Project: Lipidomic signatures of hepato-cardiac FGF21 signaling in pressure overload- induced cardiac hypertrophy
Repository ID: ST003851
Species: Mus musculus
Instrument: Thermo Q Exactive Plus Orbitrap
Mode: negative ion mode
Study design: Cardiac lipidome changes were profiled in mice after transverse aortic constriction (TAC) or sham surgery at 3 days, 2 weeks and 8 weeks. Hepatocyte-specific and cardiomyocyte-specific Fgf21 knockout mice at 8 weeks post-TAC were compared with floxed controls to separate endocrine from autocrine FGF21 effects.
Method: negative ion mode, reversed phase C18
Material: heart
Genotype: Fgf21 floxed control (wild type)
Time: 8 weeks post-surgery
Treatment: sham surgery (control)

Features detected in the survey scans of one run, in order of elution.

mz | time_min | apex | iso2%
521.0446 | 18.37 | 5.9e4 | -
313.1761 | 18.38 | 7.5e4 | -
193.8147 | 18.38 | 7.1e4 | -
199.8503 | 18.41 | 8.2e4 | -
212.9974 | 18.41 | 7.1e4 | -
319.0027 | 18.42 | 7.6e4 | -
593.0439 | 18.43 | 7.6e4 | -
208.8485 | 18.44 | 1.6e5 | -
221.0241 | 18.44 | 6.2e4 | -
844.5964 | 18.44 | 6.0e4 | -
421.0123 | 18.45 | 6.8e4 | -
230.9880 | 18.45 | 6.4e4 | -
397.0311 | 18.47 | 7.6e4 | -
451.0027 | 18.47 | 6.7e4 | -
327.0079 | 18.47 | 5.9e4 | -
308.9983 | 18.50 | 6.8e4 | -
483.0456 | 18.52 | 6.3e4 | -
159.0845 | 18.55 | 9.9e4 | -
301.0120 | 18.55 | 6.5e4 | -
485.0249 | 18.55 | 6.5e4 | -
445.0121 | 18.55 | 6.1e4 | -
1044.8579 | 18.56 | 1.0e5 | -
403.0217 | 18.57 | 8.1e4 | -
353.0049 | 18.57 | 6.0e4 | -
746.6077 | 18.58 | 2.7e5 | -
289.0121 | 18.58 | 9.7e4 | -
315.0078 | 18.58 | 8.3e4 | -
764.6079 | 18.59 | 1.1e5 | -
673.3588 | 18.59 | 8.6e4 | -
487.0207 | 18.59 | 8.3e4 | -
515.0152 | 18.59 | 7.6e4 | -
657.0570 | 18.59 | 7.2e4 | -
521.0443 | 18.59 | 6.6e4 | -
417.0371 | 18.59 | 6.3e4 | -
437.0234 | 18.60 | 9.3e4 | -
629.0254 | 18.60 | 6.9e4 | -
160.8409 | 18.60 | 6.5e4 | -
567.0283 | 18.60 | 6.1e4 | -
363.0295 | 18.60 | 6.0e4 | -
204.9887 | 18.61 | 1.1e5 | -
176.8866 | 18.61 | 7.0e4 | -
391.0025 | 18.62 | 6.7e4 | -
483.0090 | 18.62 | 6.2e4 | -
519.0271 | 18.63 | 7.4e4 | -
307.0026 | 18.64 | 8.4e4 | -
1045.8612 | 18.65 | 6.7e4 | -
425.0256 | 18.65 | 6.2e4 | -
424.1785 | 18.66 | 1.1e5 | -
839.6201 | 18.66 | 7.6e4 | -
254.0058 | 18.66 | 5.9e4 | -
605.0632 | 18.69 | 6.7e4 | -
269.0022 | 18.69 | 6.6e4 | -
541.0510 | 18.70 | 6.8e4 | -
639.0661 | 18.70 | 6.1e4 | -
183.0089 | 18.71 | 7.7e4 | -
323.1693 | 18.71 | 7.6e4 | -
411.0948 | 18.71 | 6.7e4 | -
425.2587 | 18.71 | 6.7e4 | -
1025.7980 | 18.71 | 6.6e4 | -
763.6047 | 18.72 | 3.7e5 | -
339.0090 | 18.72 | 1.2e5 | -
425.1105 | 18.72 | 8.7e4 | -
248.9957 | 18.72 | 6.2e4 | -
307.1955 | 18.73 | 7.2e4 | -
310.1781 | 18.73 | 6.3e4 | -
326.1843 | 18.74 | 1.3e5 | -
397.2272 | 18.74 | 1.1e5 | -
525.0562 | 18.74 | 6.3e4 | -
1028.8700 | 18.74 | 6.2e4 | -
433.0487 | 18.74 | 6.1e4 | -
395.0154 | 18.74 | 5.9e4 | -
415.0218 | 18.75 | 9.8e4 | -
181.0530 | 18.75 | 9.8e4 | -
747.6094 | 18.76 | 1.3e5 | -
633.0377 | 18.76 | 6.3e4 | -
230.9882 | 18.76 | 6.3e4 | -
623.0543 | 18.77 | 6.8e4 | -
353.2162 | 18.79 | 1.1e5 | -
293.1798 | 18.80 | 2.6e5 | -
207.0114 | 18.80 | 2.2e5 | -
1027.8678 | 18.80 | 8.7e4 | -
553.0510 | 18.80 | 6.2e4 | -
645.3276 | 18.81 | 7.4e4 | -
726.6459 | 18.81 | 6.8e4 | -
760.5857 | 18.81 | 6.7e4 | -
1011.7820 | 18.81 | 6.6e4 | -
321.2111 | 18.81 | 6.6e4 | -
731.6234 | 18.81 | 6.5e4 | -
735.5827 | 18.81 | 6.4e4 | -
295.1377 | 18.81 | 6.3e4 | -
725.0452 | 18.81 | 6.0e4 | -
503.0159 | 18.81 | 6.0e4 | -
729.6165 | 18.82 | 3.3e5 | -
309.1748 | 18.82 | 3.1e5 | -
381.2324 | 18.82 | 1.3e5 | -
659.3433 | 18.82 | 9.4e4 | -
214.0980 | 18.82 | 8.7e4 | -
335.0142 | 18.82 | 7.6e4 | -
155.0008 | 18.82 | 6.0e4 | -
243.0774 | 18.83 | 2.6e5 | -
